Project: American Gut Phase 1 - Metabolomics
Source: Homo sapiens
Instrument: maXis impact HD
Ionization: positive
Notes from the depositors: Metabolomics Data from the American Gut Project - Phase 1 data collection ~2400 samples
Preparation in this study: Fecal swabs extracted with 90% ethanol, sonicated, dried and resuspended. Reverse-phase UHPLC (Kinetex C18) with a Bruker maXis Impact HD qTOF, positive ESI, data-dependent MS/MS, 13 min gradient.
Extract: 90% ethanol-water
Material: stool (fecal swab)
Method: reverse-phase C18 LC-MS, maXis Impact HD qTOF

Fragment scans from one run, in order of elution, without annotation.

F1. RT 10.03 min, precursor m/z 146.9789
picco 88.0627: 7 / picco 123.9639: 100 / picco 132.0597: 10 / picco 133.9436: 5 / picco 133.9597: 10 / picco 146.9813: 10

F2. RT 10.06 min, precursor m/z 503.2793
picco 80.9484: 3 / picco 90.9765: 4 / picco 101.0976: 4 / picco 133.1033: 4 / picco 184.8710: 5 / picco 272.1489: 2 / picco 286.9803: 3 / picco 294.9730: 3 /
picco 341.2825: 5 / picco 400.2418: 3 / picco 445.0995: 3 / picco 457.2876: 12 / picco 458.2459: 3 / picco 458.2985: 3 / picco 459.2852: 3 / picco 462.9384: 2 /
picco 464.9759: 4 / picco 472.9780: 3 / picco 485.0658: 3 / picco 487.4019: 6 / picco 495.0796: 3 / picco 500.3735: 3 / picco 501.3334: 20 / picco 503.2827: 100

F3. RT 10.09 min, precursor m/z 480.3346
picco 98.9816: 9 / picco 124.9372: 16 / picco 125.0573: 5 / picco 143.0478: 4 / picco 172.9868: 4 / picco 173.9725: 5 / picco 178.0183: 3 / picco 183.2139: 4 /
picco 226.9563: 6 / picco 267.1751: 6 / picco 268.1782: 6 / picco 311.1360: 9 / picco 312.1292: 6 / picco 314.0596: 6 / picco 333.1657: 4 / picco 377.2300: 5 /
picco 414.9759: 5 / picco 437.0338: 5 / picco 477.3253: 6 / picco 477.7627: 4 / picco 480.3281: 100

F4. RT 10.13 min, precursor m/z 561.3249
picco 87.0443: 3 / picco 107.9673: 4 / picco 123.0379: 4 / picco 124.0880: 3 / picco 226.9510: 5 / picco 227.1453: 4 / picco 227.9562: 4 / picco 246.2332: 3 /
picco 258.8935: 4 / picco 260.9835: 3 / picco 299.2897: 5 / picco 323.1970: 4 / picco 340.3443: 4 / picco 353.9240: 4 / picco 382.8198: 4 / picco 385.2365: 5 /
picco 394.2246: 3 / picco 395.0597: 5 / picco 397.0149: 5 / picco 457.2764: 7 / picco 479.3266: 6 / picco 512.9368: 5 / picco 513.3963: 5 / picco 515.3193: 7 /
picco 517.3346: 3 / picco 519.2675: 3 / picco 556.6125: 3 / picco 557.0136: 4 / picco 557.4601: 4 / picco 559.3787: 100 / picco 559.5179: 33 / picco 561.3273: 97

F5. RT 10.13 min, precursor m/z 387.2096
picco 82.9458: 16 / picco 162.9934: 24 / picco 175.0349: 19 / picco 191.1452: 21 / picco 192.0441: 18 / picco 218.9138: 23 / picco 259.2315: 24 / picco 301.0159: 22 /
picco 304.9843: 18 / picco 318.9896: 13 / picco 341.1988: 66 / picco 342.2005: 33 / picco 342.7901: 23 / picco 348.1620: 18 / picco 385.1902: 33 / picco 385.2611: 100

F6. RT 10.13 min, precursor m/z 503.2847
picco 80.9665: 5 / picco 93.0671: 4 / picco 107.9692: 3 / picco 184.8897: 3 / picco 207.0246: 3 / picco 342.0665: 3 / picco 399.1676: 3 / picco 399.2166: 3 /
picco 400.2386: 3 / picco 434.9589: 3 / picco 437.1813: 3 / picco 437.2115: 4 / picco 455.0366: 3 / picco 457.2831: 15 / picco 458.2807: 6 / picco 459.2801: 3 /
picco 461.0221: 3 / picco 501.0040: 7 / picco 501.3532: 11 / picco 501.4623: 2 / picco 503.2870: 100

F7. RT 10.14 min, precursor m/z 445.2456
picco 80.9523: 5 / picco 90.9743: 4 / picco 107.9681: 3 / picco 140.0690: 4 / picco 151.0763: 3 / picco 172.9550: 5 / picco 184.9875: 4 / picco 190.8985: 5 /
picco 193.0735: 6 / picco 262.2391: 4 / picco 271.3406: 5 / picco 274.9256: 5 / picco 341.1901: 4 / picco 352.1348: 4 / picco 370.2259: 5 / picco 376.9460: 3 /
picco 378.8313: 3 / picco 397.4561: 4 / picco 398.2742: 4 / picco 399.1874: 4 / picco 399.2344: 10 / picco 400.2440: 8 / picco 442.2725: 3 / picco 443.2320: 5 /
picco 443.2942: 23 / picco 443.3364: 29 / picco 445.2415: 100

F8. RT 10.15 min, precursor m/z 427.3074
picco 90.9757: 20 / picco 184.8854: 3 / picco 190.8974: 5 / picco 258.8901: 4 / picco 274.9489: 4 / picco 275.0475: 4 / picco 287.0320: 4 / picco 367.1653: 5 /
picco 385.1937: 4 / picco 424.4270: 4 / picco 425.2822: 4 / picco 427.3043: 100

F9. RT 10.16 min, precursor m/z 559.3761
picco 87.0444: 4 / picco 145.0939: 6 / picco 171.1436: 5 / picco 183.0671: 4 / picco 184.0708: 6 / picco 203.1279: 6 / picco 206.1314: 4 / picco 213.1204: 4 /
picco 225.0611: 3 / picco 226.9500: 4 / picco 249.0494: 4 / picco 261.1669: 3 / picco 371.2345: 4 / picco 375.0950: 3 / picco 391.1604: 3 / picco 393.2067: 3 /
picco 444.9330: 3 / picco 479.2592: 3 / picco 479.3453: 3 / picco 510.9981: 2 / picco 515.3145: 3 / picco 515.8022: 5 / picco 516.3319: 3 / picco 520.2104: 3 /
picco 536.6531: 4 / picco 537.0392: 3 / picco 556.0496: 3 / picco 556.3521: 7 / picco 557.3592: 7 / picco 557.4366: 3 / picco 557.5261: 3 / picco 559.3824: 100

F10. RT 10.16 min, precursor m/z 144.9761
picco 103.9565: 4 / picco 116.9741: 5 / picco 117.9780: 4 / picco 121.9675: 100 / picco 123.9677: 6 / picco 128.0511: 5 / picco 131.9394: 5 / picco 131.9617: 27

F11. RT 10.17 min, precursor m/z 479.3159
picco 98.9840: 4 / picco 121.1015: 4 / picco 124.9357: 11 / picco 209.1880: 3 / picco 218.0681: 2 / picco 299.1961: 3 / picco 311.1379: 13 / picco 312.1367: 2 /
picco 313.1417: 2 / picco 410.9973: 2 / picco 418.1643: 2 / picco 431.3000: 2 / picco 472.8776: 2 / picco 476.3044: 3 / picco 477.2749: 3 / picco 479.3219: 100

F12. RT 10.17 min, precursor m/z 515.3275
picco 80.9516: 100 / picco 178.1176: 58 / picco 198.9383: 64 / picco 213.1049: 56 / picco 256.2665: 51 / picco 275.0633: 42 / picco 278.8134: 40 / picco 283.2639: 38 /
picco 303.0904: 49 / picco 308.0132: 40 / picco 345.2263: 67 / picco 382.1893: 51 / picco 428.3111: 42 / picco 475.9970: 56 / picco 511.6923: 44 / picco 513.3761: 62 /
picco 513.4993: 62

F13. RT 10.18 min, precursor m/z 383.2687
picco 87.0463: 100 / picco 141.1356: 84 / picco 147.0350: 51 / picco 158.0280: 61 / picco 200.9914: 42 / picco 205.0851: 49 / picco 215.0226: 44 / picco 261.1666: 40 /
picco 309.0940: 42 / picco 325.1881: 37 / picco 327.1069: 56 / picco 338.3381: 88 / picco 340.3886: 70 / picco 341.2064: 72 / picco 342.9955: 58 / picco 381.2221: 40 /
picco 381.2540: 95

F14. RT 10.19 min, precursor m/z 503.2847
picco 82.9446: 5 / picco 90.9782: 5 / picco 125.9775: 5 / picco 301.1249: 6 / picco 329.2014: 6 / picco 336.9870: 5 / picco 399.2311: 5 / picco 400.2441: 4 /
picco 411.2684: 4 / picco 415.2161: 3 / picco 437.2406: 4 / picco 445.1539: 6 / picco 457.2750: 13 / picco 457.3044: 11 / picco 458.2949: 5 / picco 460.9874: 4 /
picco 500.3885: 7 / picco 501.2621: 7 / picco 501.3499: 7 / picco 503.2824: 100

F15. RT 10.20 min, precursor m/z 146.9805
picco 123.9635: 100 / picco 124.9720: 5 / picco 133.9613: 26 / picco 146.9812: 36

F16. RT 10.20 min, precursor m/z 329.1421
picco 80.9441: 28 / picco 90.9759: 71 / picco 124.0859: 43 / picco 158.9571: 38 / picco 186.2201: 32 / picco 189.1207: 43 / picco 192.9304: 47 / picco 222.1405: 33 /
picco 236.8972: 26 / picco 240.2712: 25 / picco 261.1227: 26 / picco 265.0897: 24 / picco 283.1389: 41 / picco 326.9880: 29 / picco 327.2116: 24 / picco 327.3788: 100

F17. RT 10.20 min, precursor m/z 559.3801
picco 81.9882: 6 / picco 83.0608: 5 / picco 87.0453: 5 / picco 125.0828: 6 / picco 157.1227: 6 / picco 206.1385: 6 / picco 222.9746: 8 / picco 226.9480: 4 /
picco 229.7515: 5 / picco 277.2147: 4 / picco 286.0044: 7 / picco 286.9920: 4 / picco 330.8433: 3 / picco 353.1829: 5 / picco 373.0928: 5 / picco 391.7882: 4 /
picco 446.9854: 3 / picco 456.9967: 3 / picco 458.2873: 5 / picco 480.3258: 5 / picco 515.3207: 7 / picco 517.0010: 4 / picco 536.8746: 7 / picco 539.9983: 5 /
picco 556.3554: 8 / picco 556.4337: 9 / picco 556.5070: 3 / picco 557.2711: 4 / picco 557.3561: 6 / picco 557.5052: 10 / picco 559.3824: 100

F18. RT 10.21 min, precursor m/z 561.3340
picco 87.0452: 4 / picco 96.9238: 3 / picco 124.1146: 3 / picco 124.9401: 4 / picco 214.2340: 4 / picco 226.9516: 8 / picco 244.1793: 5 / picco 309.3303: 6 /
picco 310.3070: 4 / picco 320.1909: 3 / picco 327.8851: 5 / picco 411.2750: 4 / picco 415.2296: 5 / picco 422.9807: 3 / picco 432.2661: 4 / picco 494.9850: 4 /
picco 514.6057: 4 / picco 515.3194: 11 / picco 516.3141: 4 / picco 518.3511: 3 / picco 558.4155: 5 / picco 559.3816: 98 / picco 559.5243: 34 / picco 561.3290: 100

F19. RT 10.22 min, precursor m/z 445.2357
picco 80.9481: 7 / picco 90.9756: 5 / picco 153.1254: 4 / picco 162.1127: 4 / picco 176.0703: 6 / picco 196.8677: 5 / picco 205.1086: 4 / picco 218.9202: 4 /
picco 221.9897: 7 / picco 240.9679: 5 / picco 277.0737: 5 / picco 285.1403: 4 / picco 318.9888: 3 / picco 329.1677: 5 / picco 339.1717: 4 / picco 399.2441: 11 /
picco 400.2379: 4 / picco 440.2531: 3 / picco 443.2544: 6 / picco 443.2988: 33 / picco 443.3384: 19 / picco 445.2403: 100

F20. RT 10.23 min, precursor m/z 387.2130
picco 80.9469: 13 / picco 97.0659: 12 / picco 118.0875: 22 / picco 218.9197: 11 / picco 252.8712: 13 / picco 298.0921: 11 / picco 318.0157: 11 / picco 319.0021: 10 /
picco 320.9664: 11 / picco 341.1924: 55 / picco 371.2580: 15 / picco 384.9879: 20 / picco 385.1834: 14 / picco 385.2567: 100 / picco 385.2950: 55

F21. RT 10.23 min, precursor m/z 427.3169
picco 80.9469: 69 / picco 90.9594: 58 / picco 90.9785: 100 / picco 137.0964: 79 / picco 191.0289: 40 / picco 198.0167: 77 / picco 230.9856: 46 / picco 253.1034: 46 /
picco 259.1210: 44 / picco 261.0056: 33 / picco 361.0043: 35 / picco 416.1454: 56 / picco 425.2846: 33

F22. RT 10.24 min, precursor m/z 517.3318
picco 144.9856: 5 / picco 149.1857: 6 / picco 158.9638: 5 / picco 176.0670: 3 / picco 190.1639: 4 / picco 311.1395: 6 / picco 315.1161: 3 / picco 356.8705: 4 /
picco 391.7615: 5 / picco 450.9870: 5 / picco 451.2076: 5 / picco 451.2838: 5 / picco 453.2246: 6 / picco 469.3176: 3 / picco 471.3312: 4 / picco 479.0228: 5 /
picco 479.3186: 16 / picco 480.3176: 8 / picco 514.3839: 6 / picco 514.8020: 3 / picco 515.2452: 4 / picco 515.3578: 100 / picco 515.5498: 4 / picco 517.3381: 29

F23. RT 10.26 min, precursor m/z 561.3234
picco 87.0459: 4 / picco 90.9767: 4 / picco 175.1324: 4 / picco 184.0706: 5 / picco 218.9124: 6 / picco 226.9505: 7 / picco 269.9911: 5 / picco 282.2870: 6 /
picco 290.0343: 5 / picco 299.3021: 4 / picco 310.3105: 6 / picco 313.1953: 4 / picco 314.7979: 5 / picco 326.8842: 6 / picco 339.8817: 6 / picco 354.9853: 3 /
picco 369.1828: 4 / picco 415.2388: 7 / picco 422.1707: 4 / picco 445.2481: 5 / picco 457.2738: 8 / picco 479.3344: 5 / picco 480.3260: 7 / picco 483.3948: 3 /
picco 495.3171: 5 / picco 496.1840: 4 / picco 513.3547: 3 / picco 515.3278: 10 / picco 516.3113: 7 / picco 552.2661: 7 / picco 558.3734: 5 / picco 559.0099: 6 /
picco 559.3809: 98 / picco 559.5176: 32 / picco 559.7066: 5 / picco 561.3259: 100

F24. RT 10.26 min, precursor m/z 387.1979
picco 80.9483: 3 / picco 148.9792: 3 / picco 150.9348: 3 / picco 153.0190: 3 / picco 184.9790: 3 / picco 257.0409: 2 / picco 283.1560: 5 / picco 299.1451: 3 /
picco 317.2103: 3 / picco 319.0039: 3 / picco 338.3390: 4 / picco 339.1693: 2 / picco 341.1927: 16 / picco 384.9594: 5 / picco 385.2708: 15 / picco 385.3139: 4 /
picco 387.2002: 100

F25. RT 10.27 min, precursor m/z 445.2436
picco 90.9778: 4 / picco 106.9677: 4 / picco 117.0934: 3 / picco 158.9660: 6 / picco 175.1272: 5 / picco 186.9758: 6 / picco 216.9182: 8 / picco 218.9161: 3 /
picco 218.9726: 4 / picco 226.1122: 4 / picco 227.0689: 5 / picco 296.1909: 3 / picco 300.9673: 4 / picco 319.0007: 3 / picco 333.8212: 4 / picco 399.2325: 18 /
picco 403.1364: 3 / picco 417.1494: 5 / picco 430.2893: 3 / picco 438.3272: 3 / picco 440.7149: 3 / picco 443.2945: 14 / picco 443.3288: 16 / picco 443.3994: 3 /
picco 443.4240: 3 / picco 445.2409: 100

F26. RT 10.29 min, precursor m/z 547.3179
picco 80.9489: 9 / picco 87.0466: 9 / picco 117.0886: 12 / picco 179.0967: 11 / picco 253.0834: 7 / picco 263.0062: 8 / picco 311.2929: 8 / picco 395.2771: 8 /
picco 412.0985: 7 / picco 419.0227: 9 / picco 461.9649: 6 / picco 479.3239: 100 / picco 480.2827: 12 / picco 481.2698: 22 / picco 481.3197: 11 / picco 498.9729: 8 /
picco 501.3327: 7 / picco 512.2474: 8 / picco 521.9652: 6 / picco 544.9273: 7 / picco 544.9876: 11 / picco 545.2379: 7 / picco 545.2867: 7 / picco 545.3649: 19 /
picco 545.3920: 22 / picco 545.5056: 9 / picco 545.7962: 8

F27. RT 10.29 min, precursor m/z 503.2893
picco 82.9473: 4 / picco 87.0425: 4 / picco 163.1486: 3 / picco 263.1749: 5 / picco 337.2366: 3 / picco 411.2725: 4 / picco 434.9942: 4 / picco 437.1935: 3 /
picco 457.2621: 6 / picco 458.2729: 8 / picco 500.3789: 3 / picco 501.3163: 12 / picco 501.3842: 3 / picco 501.4176: 3 / picco 503.2827: 100

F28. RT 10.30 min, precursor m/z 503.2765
picco 107.9679: 2 / picco 117.0718: 4 / picco 119.0851: 5 / picco 147.1194: 3 / picco 165.9217: 3 / picco 198.0794: 3 / picco 226.9482: 2 / picco 259.1071: 3 /
picco 264.9962: 3 / picco 271.2662: 5 / picco 291.1576: 3 / picco 312.8761: 3 / picco 325.1360: 3 / picco 378.9894: 3 / picco 399.2340: 2 / picco 411.2403: 2 /
picco 415.2311: 3 / picco 416.1982: 4 / picco 437.1795: 3 / picco 437.2392: 3 / picco 446.2407: 3 / picco 446.3327: 3 / picco 457.2756: 7 / picco 458.2983: 4 /
picco 462.9872: 3 / picco 480.8076: 3 / picco 501.2903: 2 / picco 501.3398: 10 / picco 503.2804: 100

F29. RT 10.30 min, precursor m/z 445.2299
picco 90.9735: 16 / picco 130.1585: 17 / picco 208.8899: 18 / picco 273.1629: 17 / picco 305.1522: 12 / picco 307.0872: 19 / picco 341.1944: 25 / picco 399.2324: 69 /
picco 400.2416: 19 / picco 404.9669: 10 / picco 443.1467: 12 / picco 443.2209: 18 / picco 443.2912: 100 / picco 443.3383: 91

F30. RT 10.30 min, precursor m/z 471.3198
picco 88.0490: 42 / picco 190.9008: 80 / picco 279.2301: 67 / picco 287.8304: 40 / picco 288.0068: 60 / picco 301.1755: 42 / picco 339.7905: 47 / picco 353.2687: 51 /
picco 401.9875: 56 / picco 403.0545: 38 / picco 404.9659: 58 / picco 430.9473: 42 / picco 469.1836: 47 / picco 469.3404: 84 / picco 469.3906: 100
